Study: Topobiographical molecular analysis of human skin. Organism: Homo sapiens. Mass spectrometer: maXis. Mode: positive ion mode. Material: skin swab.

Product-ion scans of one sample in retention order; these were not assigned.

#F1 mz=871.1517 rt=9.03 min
868.165 ... 999
867.653 ... 545
173.157 ... 394
871.141 ... 390
869.150 ... 300
868.662 ... 285
868.729 ... 160
115.109 ... 145
117.090 ... 136
869.600 ... 100
869.649 ... 97
175.138 ... 91
601.440 ... 88
231.191 ... 79
107.965 ... 76
232.198 ... 76
301.223 ... 76
365.195 ... 76
185.136 ... 73
853.609 ... 73
859.496 ... 73
598.409 ... 70
278.182 ... 67
313.274 ... 67
195.045 ... 64
291.217 ... 64
299.242 ... 64
345.842 ... 64
427.140 ... 64
529.977 ... 64
822.413 ... 64
832.829 ... 64
141.113 ... 61
275.100 ... 61
439.356 ... 61
556.810 ... 61

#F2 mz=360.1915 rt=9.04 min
163.076 ... 999
105.034 ... 439
164.081 ... 115
107.966 ... 51
165.080 ... 27
135.043 ... 26
225.144 ... 26
105.964 ... 21
106.040 ... 21
195.134 ... 21
249.194 ... 21

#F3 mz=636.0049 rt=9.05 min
626.975 ... 999
627.479 ... 723
633.474 ... 619
627.970 ... 542
629.451 ... 400
283.267 ... 324
173.152 ... 314
366.144 ... 304
632.583 ... 286
243.173 ... 267
323.222 ... 257
117.088 ... 247
211.095 ... 247
514.380 ... 247
135.078 ... 238
176.134 ... 238
232.203 ... 238
270.718 ... 238
394.820 ... 238
476.392 ... 238
193.142 ... 228
231.198 ... 228
275.205 ... 228
286.154 ... 228
495.385 ... 228
107.965 ... 219
226.189 ... 219
333.294 ... 219
501.876 ... 219
632.526 ... 219
634.000 ... 219
626.025 ... 209
632.984 ... 209

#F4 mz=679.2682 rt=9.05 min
365.136 ... 999
663.452 ... 563
337.106 ... 340
366.140 ... 275
383.141 ... 209
664.451 ... 206
338.107 ... 133
439.204 ... 133
327.078 ... 130
607.387 ... 121
251.046 ... 117
440.209 ... 66
665.442 ... 65
384.146 ... 57
330.245 ... 47
99.048 ... 45
337.156 ... 45
367.138 ... 45
376.212 ... 44
364.271 ... 42
301.903 ... 40
439.277 ... 40
257.127 ... 39
327.767 ... 39
232.200 ... 37
287.150 ... 37
507.320 ... 37
141.113 ... 36
233.174 ... 36
267.232 ... 36
496.263 ... 36
640.927 ... 36
175.146 ... 34
209.109 ... 34
285.256 ... 34
294.207 ... 34

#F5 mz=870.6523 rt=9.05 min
867.656 ... 999
868.155 ... 916
868.657 ... 703
117.093 ... 200
173.153 ... 175
231.194 ... 162
859.158 ... 162
233.176 ... 158
311.215 ... 150
325.270 ... 137
115.114 ... 121
133.087 ... 112
242.854 ... 104
273.210 ... 104
280.172 ... 104
428.740 ... 104
862.144 ... 100
208.931 ... 96
323.194 ... 96
349.248 ... 96
366.142 ... 96
371.235 ... 96
462.850 ... 96
505.379 ... 96
591.353 ... 96
661.736 ... 96
174.140 ... 92
407.287 ... 92
556.871 ... 92
640.394 ... 92
193.145 ... 87
255.242 ... 87
349.192 ... 87
868.466 ... 87
199.148 ... 83

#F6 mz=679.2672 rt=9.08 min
365.135 ... 999
337.104 ... 621
366.137 ... 312
663.450 ... 272
338.105 ... 140
439.205 ... 113
677.488 ... 95
383.143 ... 81
664.459 ... 81
327.075 ... 74
607.395 ... 71
296.226 ... 51
665.466 ... 49
215.144 ... 47
366.074 ... 47
555.435 ... 47
676.941 ... 47
339.110 ... 46
240.166 ... 44
495.271 ... 44
233.170 ... 42
260.236 ... 42
675.471 ... 42
209.153 ... 40
433.827 ... 40
153.162 ... 39
173.157 ... 37
640.452 ... 37
277.178 ... 35
336.722 ... 35
359.198 ... 35
384.153 ... 35
415.181 ... 35
445.307 ... 35
117.089 ... 34
149.185 ... 34

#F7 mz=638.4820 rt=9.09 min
635.489 ... 999
635.990 ... 938
636.491 ... 696
627.478 ... 321
626.975 ... 303
231.196 ... 192
173.154 ... 166
115.110 ... 120
629.958 ... 100
627.976 ... 87
233.172 ... 83
298.738 ... 78
175.132 ... 76
289.236 ... 73
117.092 ... 68
356.775 ... 66
628.491 ... 56
628.473 ... 54
234.174 ... 53
629.460 ... 52
347.268 ... 51
630.464 ... 48
214.158 ... 43
389.256 ... 42
630.955 ... 42
330.233 ... 41
337.108 ... 41
269.722 ... 40

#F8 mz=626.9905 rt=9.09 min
173.153 ... 999
619.788 ... 477
298.740 ... 430
231.195 ... 407
269.721 ... 407
625.475 ... 384
543.388 ... 377
214.152 ... 369
624.543 ... 354
175.135 ... 308
423.355 ... 308
289.232 ... 300
369.260 ... 300
624.433 ... 292
341.272 ... 269
478.921 ... 238
624.792 ... 223
272.198 ... 215
405.317 ... 215
592.568 ... 215
625.127 ... 215
160.142 ... 207
169.123 ... 207
183.107 ... 207
285.251 ... 207
480.390 ... 207
115.111 ... 200
176.137 ... 200
241.184 ... 200
243.176 ... 200
296.264 ... 200
385.808 ... 200
395.303 ... 200
398.980 ... 200
619.114 ... 200
386.306 ... 192

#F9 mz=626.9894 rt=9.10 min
173.154 ... 999
298.743 ... 523
231.194 ... 451
356.781 ... 451
269.716 ... 403
327.762 ... 397
624.794 ... 367
241.197 ... 319
272.196 ... 313
115.112 ... 295
117.090 ... 289
625.122 ... 283
95.088 ... 259
463.361 ... 259
328.269 ... 247
443.841 ... 235
251.190 ... 229
427.305 ... 223
203.132 ... 199
289.236 ... 199
554.416 ... 199
610.453 ... 199
625.459 ... 199
623.456 ... 193
337.272 ... 181
512.880 ... 181
624.548 ... 181
328.776 ... 175
244.160 ... 168
388.284 ... 162

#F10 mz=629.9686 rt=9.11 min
627.477 ... 999
173.155 ... 737
626.974 ... 512
231.195 ... 420
243.174 ... 321
301.216 ... 313
627.977 ... 269
174.156 ... 243
115.112 ... 214
117.091 ... 199
291.217 ... 199
628.466 ... 192
269.721 ... 184
356.783 ... 181
233.172 ... 177
175.133 ... 166
626.468 ... 162
627.370 ... 151
232.202 ... 147
429.277 ... 147
349.267 ... 144
272.198 ... 136
366.294 ... 136
411.361 ... 125
465.365 ... 122
261.215 ... 114
118.094 ... 111
319.242 ... 111
283.266 ... 107
289.232 ... 107
330.234 ... 103
540.423 ... 103
214.157 ... 100
270.714 ... 100
245.221 ... 96
363.249 ... 96

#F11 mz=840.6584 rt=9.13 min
227.201 ... 999
228.203 ... 208
838.631 ... 141
233.170 ... 120
366.138 ... 113
175.130 ... 110
362.760 ... 83
183.991 ... 80
215.150 ... 80
838.139 ... 80
423.335 ... 77
461.346 ... 77
837.548 ... 77
197.030 ... 74
244.157 ... 74
837.310 ... 74
231.141 ... 70
561.412 ... 70
119.140 ... 67
319.221 ... 67
399.134 ... 67
409.279 ... 67
427.317 ... 67
820.658 ... 67
109.102 ... 64
199.170 ... 64
298.747 ... 64
343.222 ... 64
389.175 ... 64
531.365 ... 64
837.135 ... 64
365.154 ... 61
566.493 ... 61
581.411 ... 61
159.142 ... 58
226.058 ... 58

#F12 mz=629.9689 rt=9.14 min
627.479 ... 999
626.975 ... 834
173.153 ... 780
627.976 ... 512
231.197 ... 375
269.720 ... 350
233.176 ... 337
327.760 ... 272
174.159 ... 250
299.238 ... 231
115.112 ... 225
270.222 ... 212
283.262 ... 212
272.191 ... 200
117.094 ... 194
214.154 ... 165
243.174 ... 162
628.382 ... 153
298.735 ... 144
330.741 ... 144
407.304 ... 144
411.367 ... 137
356.783 ... 128
397.281 ... 128
310.223 ... 112
423.327 ... 112
330.241 ... 109
427.306 ... 106
627.563 ... 106
561.417 ... 103
251.184 ... 100
412.361 ... 97
255.150 ... 94
357.294 ... 94
482.858 ... 94
569.929 ... 94

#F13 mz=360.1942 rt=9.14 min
163.076 ... 999
105.034 ... 313
164.078 ... 125
106.038 ... 39
165.083 ... 27
209.147 ... 26
105.966 ... 25
226.958 ... 22
174.074 ... 21

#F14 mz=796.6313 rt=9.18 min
227.200 ... 999
228.205 ... 211
705.505 ... 86
255.229 ... 77
337.103 ... 77
789.787 ... 75
793.595 ... 75
695.469 ... 73
173.168 ... 70
185.133 ... 68
193.128 ... 66
497.374 ... 64
780.639 ... 64
227.255 ... 61
294.190 ... 61
157.122 ... 57
365.138 ... 57
587.366 ... 57
619.431 ... 57
214.151 ... 54
550.396 ... 54
259.164 ... 52
290.722 ... 52
296.254 ... 52
348.285 ... 52
457.264 ... 52
660.938 ... 52
117.093 ... 50
123.078 ... 50
213.119 ... 50
229.204 ... 50
283.125 ... 50
702.579 ... 50
166.127 ... 48
199.169 ... 48
217.038 ... 48

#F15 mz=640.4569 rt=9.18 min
637.967 ... 999
638.469 ... 993
214.153 ... 66
637.496 ... 64
173.155 ... 60
231.194 ... 60
636.486 ... 58
637.000 ... 57
629.450 ... 55
629.954 ... 51
243.174 ... 50
637.465 ... 40
427.301 ... 37
272.198 ... 36
115.110 ... 35
371.247 ... 32
630.965 ... 31
630.457 ... 30
630.570 ... 30
445.310 ... 29
289.242 ... 29
301.214 ... 28
543.387 ... 28
295.194 ... 26
365.133 ... 24
388.268 ... 24
429.288 ... 24

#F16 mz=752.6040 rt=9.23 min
227.198 ... 999
228.206 ... 210
109.099 ... 143
255.228 ... 131
365.132 ... 131
521.375 ... 124
283.264 ... 120
455.318 ... 105
199.173 ... 101
675.974 ... 101
412.277 ... 98
749.492 ... 98
224.006 ... 94
359.281 ... 94
184.887 ... 90
290.722 ... 90
337.109 ... 90
504.811 ... 90
121.072 ... 83
663.496 ... 83
697.533 ... 83
749.559 ... 83
175.128 ... 79
235.914 ... 79
394.354 ... 79
527.440 ... 79
750.014 ... 79
751.064 ... 79
96.091 ... 75
97.066 ... 75
113.096 ... 75
141.129 ... 75
201.153 ... 75
219.037 ... 75
235.185 ... 75
569.801 ... 75

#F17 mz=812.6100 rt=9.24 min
809.615 ... 999
365.135 ... 746
810.113 ... 735
810.615 ... 557
173.156 ... 203
115.111 ... 200
366.136 ... 193
809.537 ... 193
173.115 ... 146
227.197 ... 143
308.254 ... 143
808.662 ... 139
117.092 ... 125
255.232 ... 125
809.500 ... 111
371.242 ... 103
349.259 ... 100
89.062 ... 96
159.134 ... 93
796.831 ... 93
800.703 ... 93
727.555 ... 89
185.136 ... 86
231.194 ... 86
810.545 ... 86
207.104 ... 82
283.262 ... 78
289.226 ... 78
383.871 ... 78
646.542 ... 78
200.114 ... 75
522.888 ... 75
687.368 ... 75
766.471 ... 75
801.121 ... 75
809.735 ... 75

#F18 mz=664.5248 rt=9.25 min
656.495 ... 999
655.994 ... 874
656.998 ... 863
117.090 ... 545
173.151 ... 500
661.480 ... 431
662.440 ... 431
115.111 ... 397
408.416 ... 363
661.735 ... 352
330.241 ... 340
159.142 ... 329
437.312 ... 329
646.516 ... 329
365.140 ... 318
319.224 ... 306
639.714 ... 306
657.504 ... 306
658.478 ... 306
91.052 ... 295
108.087 ... 295
116.118 ... 295
327.767 ... 295
391.335 ... 295
411.317 ... 295
593.623 ... 295
308.254 ... 284
377.239 ... 284
412.358 ... 284
659.137 ... 284

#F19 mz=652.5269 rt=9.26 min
337.104 ... 999
338.107 ... 161
411.362 ... 92
361.244 ... 56
380.253 ... 56
269.734 ... 42
634.600 ... 39
379.245 ... 38
309.166 ... 36
269.127 ... 35
298.736 ... 35
121.105 ... 34
181.087 ... 34
233.176 ... 34
250.205 ... 34
339.113 ... 34
186.119 ... 32
209.115 ... 32
325.216 ... 32
362.249 ... 32
142.092 ... 31
169.120 ... 31
279.160 ... 31
650.541 ... 31
223.132 ... 29
328.260 ... 29
365.132 ... 29
369.260 ... 29
383.291 ... 29
386.309 ... 29
650.141 ... 29
125.091 ... 28
153.093 ... 28
161.132 ... 28
207.173 ... 28
223.054 ... 28

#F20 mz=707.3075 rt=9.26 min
365.134 ... 999
366.139 ... 314
227.200 ... 88
243.939 ... 67
367.147 ... 67
310.282 ... 65
338.102 ... 61
297.281 ... 58
289.862 ... 49
310.202 ... 49
337.103 ... 49
705.534 ... 46
131.083 ... 44
269.737 ... 44
272.199 ... 44
133.098 ... 42
249.209 ... 42
335.271 ... 42
382.225 ... 42
505.329 ... 42
365.769 ... 40
692.978 ... 40
135.004 ... 39
183.105 ... 39
255.246 ... 39
365.205 ... 39
389.238 ... 39
407.282 ... 39
626.323 ... 39
669.975 ... 39
691.492 ... 39
703.530 ... 39
285.266 ... 37
308.862 ... 37
321.213 ... 37
368.146 ... 37

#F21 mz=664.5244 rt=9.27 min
655.994 ... 999
173.153 ... 686
656.491 ... 636
115.112 ... 606
656.999 ... 580
175.133 ... 429
658.470 ... 399
233.171 ... 368
661.462 ... 293
117.091 ... 283
365.138 ... 278
269.718 ... 232
231.194 ... 202
659.490 ... 192
118.098 ... 187
143.107 ... 177
662.987 ... 172
369.259 ... 166
495.262 ... 156
219.211 ... 141

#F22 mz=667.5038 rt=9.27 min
665.010 ... 999
664.508 ... 959
665.515 ... 629
173.150 ... 217
655.995 ... 181
656.496 ... 166
269.719 ... 164
656.991 ... 120
117.091 ... 116
231.196 ... 98
115.075 ... 84
298.741 ... 78
115.112 ... 77
214.159 ... 74
657.507 ... 72
232.195 ... 62
174.154 ... 60
283.265 ... 59
664.635 ... 54
272.200 ... 50
313.208 ... 48
664.016 ... 47
233.180 ... 45
463.881 ... 45
311.225 ... 44
659.471 ... 44

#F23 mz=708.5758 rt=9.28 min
365.136 ... 999
227.199 ... 517
366.139 ... 275
367.143 ... 63
228.208 ... 60
705.479 ... 51
224.169 ... 44
623.485 ... 41
689.016 ... 41
211.132 ... 38
560.894 ... 38
112.083 ... 37
227.234 ... 37
325.288 ... 37
347.300 ... 37
229.210 ... 36
233.170 ... 34
482.853 ... 34
686.935 ... 34
173.154 ... 33
337.138 ... 33
368.146 ... 33
705.104 ... 33
705.539 ... 33
309.281 ... 31
323.201 ... 31
155.107 ... 30
191.111 ... 30
215.135 ... 30
282.947 ... 30
355.286 ... 30
357.271 ... 30
365.229 ... 30
372.093 ... 30
375.279 ... 30
383.937 ... 30

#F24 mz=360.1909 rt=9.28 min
163.075 ... 999
105.034 ... 410
164.078 ... 111
106.037 ... 37
185.897 ... 23
231.062 ... 21

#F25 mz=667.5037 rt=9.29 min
665.009 ... 999
664.509 ... 933
665.513 ... 363
173.153 ... 166
655.996 ... 128
656.494 ... 109
115.112 ... 83
231.196 ... 75
117.092 ... 64
656.998 ... 44
658.473 ... 35
386.303 ... 35
241.196 ... 34
243.177 ... 32
659.484 ... 27
659.981 ... 27
233.173 ... 26
658.004 ... 26
463.356 ... 25
298.741 ... 25
657.509 ... 25
269.717 ... 23
185.136 ... 22
543.379 ... 20
663.489 ... 20

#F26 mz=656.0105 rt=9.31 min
173.152 ... 999
115.112 ... 549
269.717 ... 444
327.760 ... 377
401.230 ... 361
337.100 ... 350
231.199 ... 344
233.180 ... 266
291.219 ... 255
175.133 ... 244
309.284 ... 238
117.091 ... 222
338.109 ... 222
361.232 ... 211
339.110 ... 194
273.164 ... 189
402.232 ... 183
386.304 ... 178
387.279 ... 178
289.242 ... 172
176.131 ... 166
232.204 ... 161
299.238 ... 161
327.799 ... 161
395.302 ... 161
513.370 ... 161
654.006 ... 155
388.775 ... 150
411.355 ... 150
215.165 ... 144
277.231 ... 144
301.216 ... 144
510.896 ... 144
560.456 ... 144
653.939 ... 144
101.097 ... 139

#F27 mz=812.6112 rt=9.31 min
810.113 ... 999
809.614 ... 956
810.619 ... 741
365.135 ... 590
366.139 ... 286
173.153 ... 180
115.112 ... 136
499.337 ... 75
174.154 ... 73
337.103 ... 73
117.090 ... 71
500.335 ... 62
621.407 ... 55
330.237 ... 54
233.174 ... 52
809.105 ... 52
231.194 ... 49
234.183 ... 47
808.636 ... 47
145.121 ... 45
289.241 ... 45
185.136 ... 44
261.211 ... 44
171.146 ... 42
214.159 ... 42
802.042 ... 42
810.749 ... 42
118.096 ... 41
269.721 ... 41
298.736 ... 41
801.583 ... 41

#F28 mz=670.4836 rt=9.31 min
667.490 ... 999
666.988 ... 797
667.992 ... 574
668.492 ... 184
658.975 ... 99
658.468 ... 56
115.113 ... 54
173.153 ... 47
301.217 ... 40
214.149 ... 28
185.139 ... 28
311.217 ... 27
331.232 ... 27
387.267 ... 25
116.113 ... 24
666.517 ... 24
272.195 ... 23
231.195 ... 22
371.246 ... 21
289.239 ... 21
157.120 ... 20

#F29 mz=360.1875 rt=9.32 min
163.076 ... 999
105.034 ... 453
164.078 ... 134
106.038 ... 50
107.969 ... 37
165.080 ... 28
221.121 ... 27
323.176 ... 22
323.204 ... 22
177.099 ... 20

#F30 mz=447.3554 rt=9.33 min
149.024 ... 999
167.034 ... 473
365.136 ... 296
150.027 ... 137
243.955 ... 93
307.190 ... 83
445.404 ... 73
121.029 ... 71
136.053 ... 69
129.054 ... 59
149.131 ... 56
142.036 ... 54
201.162 ... 54
445.364 ... 54
301.202 ... 51
399.075 ... 51
143.168 ... 49
343.782 ... 49
405.338 ... 49
409.251 ... 49
445.244 ... 49
185.044 ... 47
227.885 ... 47
373.691 ... 47
444.334 ... 47
141.167 ... 44
433.202 ... 44
192.948 ... 39

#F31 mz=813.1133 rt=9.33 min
810.117 ... 999
809.614 ... 997
810.618 ... 906
365.134 ... 605
811.119 ... 419
173.152 ... 287
366.139 ... 225
115.113 ... 219
499.340 ... 171
231.193 ... 157
811.609 ... 147
117.090 ... 134
337.101 ... 109
233.175 ... 105
500.343 ... 80
232.193 ... 72
174.154 ... 70
469.362 ... 70
485.352 ... 70
811.394 ... 68
810.211 ... 62
801.603 ... 58
809.702 ... 58
233.213 ... 54
469.320 ... 54
809.956 ... 54
186.136 ... 52
349.271 ... 52
250.208 ... 50
755.098 ... 50

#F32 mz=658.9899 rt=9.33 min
655.998 ... 999
656.498 ... 850
173.156 ... 662
658.982 ... 513
656.998 ... 467
231.197 ... 356
269.719 ... 314
115.113 ... 256
233.176 ... 230
117.094 ... 203
174.157 ... 195
243.180 ... 176
214.153 ... 168
327.752 ... 165
301.222 ... 161
272.197 ... 153
299.242 ... 149
175.134 ... 138
270.728 ... 138
283.265 ... 130
446.324 ... 130
443.848 ... 122
487.326 ... 122
561.399 ... 122
385.837 ... 115
414.812 ... 115
402.236 ... 111
485.347 ... 111
315.039 ... 107
444.837 ... 107
657.370 ... 107
270.221 ... 100
389.274 ... 100

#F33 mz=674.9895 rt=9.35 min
365.135 ... 999
337.105 ... 564
672.567 ... 213
672.501 ... 187
670.975 ... 177
283.265 ... 161
366.142 ... 129
338.109 ... 122
671.469 ... 119
670.006 ... 103
671.971 ... 93
173.155 ... 84
241.221 ... 84
338.230 ... 77
379.257 ... 77
317.918 ... 74
669.430 ... 74
108.085 ... 71
385.228 ... 71
640.505 ... 71
672.994 ... 71
141.118 ... 68
200.956 ... 68
269.235 ... 68
337.248 ... 68
347.230 ... 68
575.424 ... 68
637.516 ... 68
654.974 ... 68

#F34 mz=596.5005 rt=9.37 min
411.361 ... 999
295.191 ... 350
277.180 ... 248
412.364 ... 228
296.193 ... 136
594.430 ... 116
121.099 ... 79
195.097 ... 79
139.108 ... 75
119.086 ... 68
143.092 ... 61
139.073 ... 59
233.915 ... 59
245.227 ... 59
171.797 ... 57
575.362 ... 57
93.071 ... 55
155.097 ... 55
161.137 ... 55
165.094 ... 55
167.109 ... 55
271.202 ... 55
423.065 ... 55
183.102 ... 53
228.804 ... 53
255.193 ... 53
593.497 ... 53
95.080 ... 50
141.089 ... 50
151.113 ... 50
242.854 ... 50
279.231 ... 50
323.222 ... 50
150.072 ... 48
225.191 ... 48
278.205 ... 48

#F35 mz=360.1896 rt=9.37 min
163.076 ... 999
105.034 ... 367
164.079 ... 139
106.038 ... 80
183.140 ... 27
227.162 ... 25
140.069 ... 24
129.074 ... 20

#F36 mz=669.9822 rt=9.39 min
666.987 ... 999
667.488 ... 881
667.989 ... 342
658.970 ... 62
231.192 ... 57
173.152 ... 41
115.112 ... 36
371.233 ... 35
243.179 ... 31
666.012 ... 29
666.514 ... 28
429.284 ... 27
658.471 ... 27
301.218 ... 25
185.133 ... 21
233.173 ... 21

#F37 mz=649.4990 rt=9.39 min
337.105 ... 999
338.108 ... 219
647.528 ... 73
365.134 ... 59
647.470 ... 47
231.192 ... 46
646.538 ... 45
647.303 ... 40
611.539 ... 39
646.454 ... 39
367.139 ... 35
480.380 ... 35
115.114 ... 33
173.157 ... 33
339.116 ... 33
395.374 ... 33
117.091 ... 32
285.176 ... 32
375.218 ... 32
439.811 ... 32
598.389 ... 32
325.274 ... 30
411.361 ... 30
137.108 ... 29
139.110 ... 29
234.173 ... 29
283.255 ... 29
304.232 ... 29
308.171 ... 29
339.259 ... 29
364.212 ... 29
646.799 ... 29
349.118 ... 27
635.583 ... 27

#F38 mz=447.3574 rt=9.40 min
149.024 ... 999
167.033 ... 492
150.023 ... 110
168.036 ... 84
365.133 ... 84
141.164 ... 54
151.024 ... 54
121.031 ... 45
445.366 ... 37
307.191 ... 32
433.205 ... 28
91.047 ... 27
122.034 ... 27
257.223 ... 27
223.887 ... 26
219.977 ... 25
224.983 ... 25
255.234 ... 24
276.930 ... 22
361.886 ... 22
159.122 ... 21
263.220 ... 21
306.954 ... 21
337.098 ... 21
362.896 ... 21
371.227 ... 21
93.030 ... 20
107.966 ... 20
306.136 ... 20
445.290 ... 20

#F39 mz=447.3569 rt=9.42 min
149.023 ... 999
167.034 ... 403
150.025 ... 114
365.133 ... 62
141.163 ... 56
168.037 ... 43
307.192 ... 35
195.127 ... 34
121.027 ... 33
311.295 ... 24
445.346 ... 23
128.995 ... 20

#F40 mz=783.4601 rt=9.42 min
337.103 ... 999
338.109 ... 229
339.106 ... 122
443.275 ... 94
367.257 ... 77
469.332 ... 67
567.023 ... 65
94.032 ... 60
365.134 ... 60
781.563 ... 60
161.117 ... 55
509.378 ... 55
554.644 ... 55
568.828 ... 52
723.394 ... 52
285.192 ... 50
298.740 ... 50
335.228 ... 50
779.899 ... 50
780.505 ... 50
781.602 ... 50
781.911 ... 50
117.090 ... 47
265.062 ... 47
285.270 ... 47
319.160 ... 47
395.365 ... 47
427.316 ... 47
429.287 ... 47
619.465 ... 47
693.412 ... 47
295.262 ... 45
470.335 ... 45
650.130 ... 45
779.665 ... 40
779.599 ... 32
